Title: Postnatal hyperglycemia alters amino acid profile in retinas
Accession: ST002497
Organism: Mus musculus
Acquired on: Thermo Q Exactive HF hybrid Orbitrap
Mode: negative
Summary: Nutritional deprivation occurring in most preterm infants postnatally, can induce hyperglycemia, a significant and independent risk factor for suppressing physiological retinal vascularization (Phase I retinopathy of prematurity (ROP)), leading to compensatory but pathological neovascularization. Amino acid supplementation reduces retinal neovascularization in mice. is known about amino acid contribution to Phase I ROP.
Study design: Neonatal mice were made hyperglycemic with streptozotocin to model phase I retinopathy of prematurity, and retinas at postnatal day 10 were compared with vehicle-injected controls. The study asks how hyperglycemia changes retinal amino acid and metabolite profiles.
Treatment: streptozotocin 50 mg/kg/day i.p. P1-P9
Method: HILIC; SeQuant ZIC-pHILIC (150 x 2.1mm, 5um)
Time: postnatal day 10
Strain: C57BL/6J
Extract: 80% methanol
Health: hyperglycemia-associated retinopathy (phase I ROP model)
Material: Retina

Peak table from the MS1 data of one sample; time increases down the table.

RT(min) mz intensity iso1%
24.66 844.720 3.0e4 22
24.66 838.057 2.7e4 -
24.69 93.018 5.4e4 -
24.69 295.405 2.4e4 -
24.69 613.800 2.1e4 -
24.69 504.860 1.8e4 -
24.71 101.002 9.9e4 -
24.71 184.922 2.8e4 -
24.79 673.766 2.3e4 -
24.82 620.784 2.5e4 -
24.82 726.748 1.7e4 -
24.82 693.762 1.6e4 -
24.82 640.779 1.6e4 -
24.84 408.854 1.0e5 10
24.84 840.700 2.9e4 -
24.86 355.872 9.9e4 9
24.86 100.966 7.1e4 -
24.86 375.869 6.1e4 -
24.86 628.771 4.1e4 -
24.86 500.824 3.4e4 -
24.86 734.736 2.0e4 -
24.86 461.836 1.8e4 -
24.89 522.806 4.4e4 -
24.89 456.834 3.9e4 -
24.89 562.799 2.1e4 -
24.89 397.864 2.1e4 -
24.89 856.674 1.8e4 -
24.89 302.890 1.6e4 -
24.89 469.824 1.5e4 -
24.91 310.877 1.4e5 4
24.91 350.870 1.0e5 -
24.91 363.859 4.6e4 -
24.91 383.856 3.1e4 -
24.91 266.913 2.2e4 -
24.91 456.860 1.7e4 -
24.93 178.933 1.4e5 -
24.93 288.895 4.0e4 -
24.93 424.829 3.1e4 -
24.93 516.798 3.0e4 -
24.93 538.780 3.0e4 -
24.93 371.846 2.5e4 -
24.93 644.745 2.2e4 -
24.93 472.808 2.2e4 -
24.93 94.996 2.1e4 -
24.93 372.878 2.0e4 -
24.96 432.815 8.3e4 -
24.96 366.844 5.5e4 -
24.96 93.018 5.5e4 -
24.96 554.754 1.9e4 -
24.96 488.783 1.5e4 -
24.98 326.851 8.8e4 -
24.98 448.790 5.6e4 -
24.98 388.852 2.2e4 -
24.98 532.772 1.6e4 -
25.01 200.941 1.4e5 -
25.01 260.879 1.4e5 -
25.01 304.869 4.5e4 -
25.01 156.951 4.3e4 -
25.01 382.818 3.9e4 -
25.01 262.877 1.7e4 -
25.01 564.720 1.6e4 -
25.01 570.729 1.5e4 -
25.03 342.825 7.2e4 -
25.03 96.976 5.8e4 -
25.03 464.763 3.6e4 -
25.03 404.826 2.7e4 -
25.05 140.938 2.9e4 -
25.08 244.931 4.1e4 -
25.08 480.737 3.0e4 -
25.08 398.792 2.6e4 -
25.10 94.996 2.0e4 -
25.15 184.928 4.1e4 -
25.17 135.030 1.5e4 -
25.20 222.863 1.7e4 -
25.22 116.980 1.0e5 -
25.22 282.887 8.9e4 -
25.22 160.911 8.8e4 -
25.22 93.018 7.4e4 -
25.22 91.005 2.4e4 -
25.22 620.712 1.8e4 -
25.25 106.040 4.4e4 -
25.25 134.915 3.1e4 -
25.27 96.001 3.6e4 -
25.27 91.036 1.9e4 -
25.29 414.765 3.9e4 -
25.29 96.002 3.9e4 -
25.29 190.881 2.0e4 -
25.31 117.954 3.2e4 -
25.31 155.918 2.6e4 -
25.31 72.980 2.1e4 -
25.34 222.885 1.4e5 -
25.34 172.916 9.2e4 -
25.34 140.004 7.9e4 -
25.34 254.862 5.3e4 -
25.34 520.756 3.4e4 -
25.34 525.707 2.5e4 -
25.34 134.969 2.3e4 -
25.34 575.685 2.2e4 -
25.34 650.597 1.8e4 -
25.34 142.976 1.8e4 -
25.34 340.830 1.7e4 -
25.34 272.837 1.7e4 -
25.34 498.709 1.6e4 -
25.36 358.799 1.4e5 -
25.36 500.772 6.3e4 -
25.36 138.990 4.6e4 -
25.36 382.844 4.6e4 -
25.36 161.956 3.5e4 -
25.36 202.901 3.4e4 -
25.36 422.797 3.1e4 -
25.36 576.683 2.5e4 -
25.36 111.019 2.5e4 -
25.36 736.643 2.2e4 -
25.36 614.640 2.1e4 -
25.36 738.641 1.9e4 -
25.36 222.891 1.8e4 -
25.36 416.763 1.8e4 -
25.38 179.929 1.0e5 -
25.38 420.799 8.7e4 -
25.38 636.687 8.0e4 20
25.38 432.737 6.3e4 -
25.38 340.813 6.1e4 -
25.38 159.964 5.9e4 -
25.38 115.974 5.6e4 -
25.38 236.925 5.5e4 -
25.38 194.907 5.5e4 -
25.38 198.954 4.5e4 -
25.38 182.909 2.1e4 -
25.38 232.904 2.1e4 -
25.38 161.943 1.9e4 -
25.38 505.730 1.9e4 -
25.38 605.686 1.6e4 -
25.40 210.881 1.2e5 -
25.40 474.729 1.2e5 -
25.40 160.911 1.1e5 -
25.40 74.967 9.7e4 -
25.40 141.979 5.0e4 -
25.40 296.823 2.7e4 -
25.40 302.857 2.5e4 -
25.40 524.708 2.0e4 -
25.40 276.895 1.6e4 -
25.40 164.950 1.5e4 -
25.43 512.685 8.8e4 -
25.43 278.851 5.4e4 -
25.43 514.683 5.1e4 -
25.43 183.964 5.1e4 -
25.43 114.935 4.9e4 -
25.43 360.797 4.3e4 -
25.43 95.967 4.1e4 -
25.43 496.711 3.4e4 -
25.43 612.642 3.3e4 -
25.43 698.687 3.2e4 -
25.43 458.756 3.0e4 -
25.43 240.863 2.9e4 -
25.43 712.598 2.3e4 36
25.43 652.596 1.9e4 -
25.43 202.917 1.8e4 -
25.43 284.885 1.7e4 -
25.43 774.598 1.7e4 -
25.43 354.828 1.6e4 -
25.43 340.819 1.6e4 -
25.45 430.739 1.4e5 -
25.45 240.857 1.3e5 -
25.45 242.894 1.0e5 -
25.45 172.925 9.1e4 -
25.45 598.730 7.3e4 -
25.45 476.727 6.3e4 -
25.45 362.860 6.1e4 -
25.45 256.869 5.6e4 -
25.45 93.018 5.4e4 -
25.45 440.769 3.8e4 -
25.45 460.818 3.2e4 -
25.45 600.729 3.2e4 -
25.45 378.769 2.7e4 -
25.45 120.999 2.7e4 -
25.45 221.890 2.3e4 -
25.45 100.963 2.2e4 -
25.45 194.936 2.0e4 -
25.45 98.947 1.9e4 -
25.45 555.707 1.9e4 -
25.45 517.751 1.7e4 44
25.47 236.927 6.6e4 -
25.47 198.956 5.2e4 -
25.47 574.686 4.4e4 -
25.47 674.642 4.0e4 -
25.47 322.841 3.7e4 -
25.47 676.640 2.6e4 -
25.47 402.813 2.2e4 -
25.47 154.949 2.0e4 -
25.47 606.686 1.9e4 -
25.47 625.663 1.6e4 -
25.49 212.879 2.5e4 -
25.49 222.866 2.4e4 -
25.49 156.918 2.3e4 -
25.49 144.953 2.2e4 -
25.49 339.819 1.7e4 -
25.51 116.982 1.1e5 -
25.51 236.795 5.4e4 -
25.51 92.024 4.4e4 -
25.51 194.948 2.8e4 -
25.51 486.751 2.2e4 -
25.51 72.957 1.8e4 -
25.51 700.686 1.7e4 -
25.51 798.643 1.6e4 -
25.53 163.950 2.5e4 -
25.53 196.925 1.7e4 -
25.53 675.642 1.5e4 -
25.53 150.958 1.5e4 -
25.55 94.996 1.8e4 -
25.55 123.979 1.8e4 -
25.55 72.980 1.6e4 -
25.57 116.936 1.1e5 -
25.57 160.986 8.5e4 -
25.57 140.005 5.7e4 -
25.57 139.945 4.9e4 -
25.57 140.971 2.8e4 -
25.57 91.037 2.2e4 -
25.57 156.938 1.8e4 -
25.61 116.981 1.0e5 -
25.61 160.984 6.8e4 -
25.61 93.018 5.7e4 -
25.61 140.003 4.5e4 -
25.61 190.891 2.1e4 -
25.64 116.935 1.2e5 -
25.64 139.944 5.1e4 -
25.79 160.912 2.8e4 -
25.84 106.040 2.1e4 -
25.86 93.018 4.8e4 -
25.89 94.963 2.2e4 -
25.91 94.996 2.3e4 -
25.93 480.737 2.4e4 -
25.95 194.907 1.6e4 -
25.98 398.792 2.8e4 -
25.98 404.826 2.7e4 -
25.98 464.764 2.6e4 -
26.00 96.959 1.1e5 -
26.00 342.825 6.1e4 -
26.02 260.879 1.0e5 -
26.02 96.976 6.2e4 -
26.02 382.818 2.9e4 -
26.02 94.962 2.4e4 -
26.05 304.869 3.5e4 -
26.09 94.996 2.4e4 -
26.12 326.851 6.5e4 -
26.12 448.790 2.4e4 -
26.14 93.018 5.2e4 -
26.14 366.844 3.6e4 -
26.16 244.905 1.2e5 -
26.16 432.816 2.8e4 -
26.21 278.881 2.1e4 -
26.23 178.933 6.2e4 -
26.28 238.888 3.5e4 -
26.28 91.039 2.3e4 -
26.28 94.996 2.3e4 -
26.30 310.877 6.7e4 -
26.30 288.895 2.4e4 -
26.32 350.870 4.6e4 -
26.35 344.853 2.2e4 -
26.37 194.951 2.0e4 -
26.39 92.024 2.8e4 -
26.44 114.935 3.5e4 -
26.48 194.951 2.1e4 -
26.51 416.842 3.3e4 -
26.51 91.039 2.6e4 -
26.51 91.005 2.0e4 -
26.55 93.018 5.3e4 -
26.55 92.024 3.3e4 -
26.60 194.951 2.4e4 -
26.71 106.040 4.4e4 -
26.71 94.963 2.2e4 -
26.74 94.997 1.9e4 -
26.97 93.018 5.3e4 -
27.13 94.996 2.2e4 -
27.18 154.946 3.5e4 -
27.18 91.036 2.0e4 -
27.22 93.018 5.0e4 -
27.34 93.018 5.1e4 -
27.36 91.039 3.1e4 -
27.43 94.996 2.1e4 -
27.45 96.959 1.4e5 -
27.45 93.018 5.0e4 -
27.54 93.018 5.0e4 -
27.54 91.036 1.8e4 -
27.61 96.976 7.3e4 -
27.61 94.963 2.3e4 -
27.61 91.005 1.8e4 -
27.64 94.996 2.0e4 -
27.68 93.018 5.3e4 -
27.68 91.005 2.0e4 -
27.73 106.040 7.9e4 -
27.73 92.024 3.9e4 -
27.77 91.036 2.1e4 -
27.98 91.039 2.7e4 -
28.00 154.946 3.4e4 -
28.03 93.018 5.6e4 -
28.05 96.976 6.4e4 -
28.07 94.996 2.4e4 -
28.16 96.976 5.8e4 -
28.16 154.946 3.0e4 -
28.28 91.039 3.1e4 -
28.40 94.963 2.3e4 -
28.42 93.018 5.0e4 -
28.46 94.996 2.1e4 -
28.46 91.036 2.0e4 -
28.56 91.005 2.0e4 -
28.74 93.018 5.0e4 -
28.83 154.946 3.4e4 -
28.83 94.996 2.2e4 -
28.95 94.963 2.2e4 -
28.95 91.005 2.1e4 -
28.97 93.018 5.4e4 -
29.04 91.039 3.0e4 -
29.06 91.005 1.9e4 -
29.11 94.996 2.2e4 -
29.11 91.037 2.1e4 -
29.13 93.018 5.1e4 -
29.15 154.946 3.2e4 -
29.22 91.039 2.9e4 -
29.22 91.005 2.1e4 -
29.32 94.963 2.3e4 -
29.38 94.963 2.2e4 -
29.41 91.005 1.8e4 -
29.43 96.976 6.5e4 -
29.52 154.946 3.7e4 -
29.52 94.963 2.0e4 -
29.55 91.005 2.0e4 -
29.62 91.005 1.7e4 -
29.64 94.963 2.1e4 -
29.75 91.039 3.1e4 -
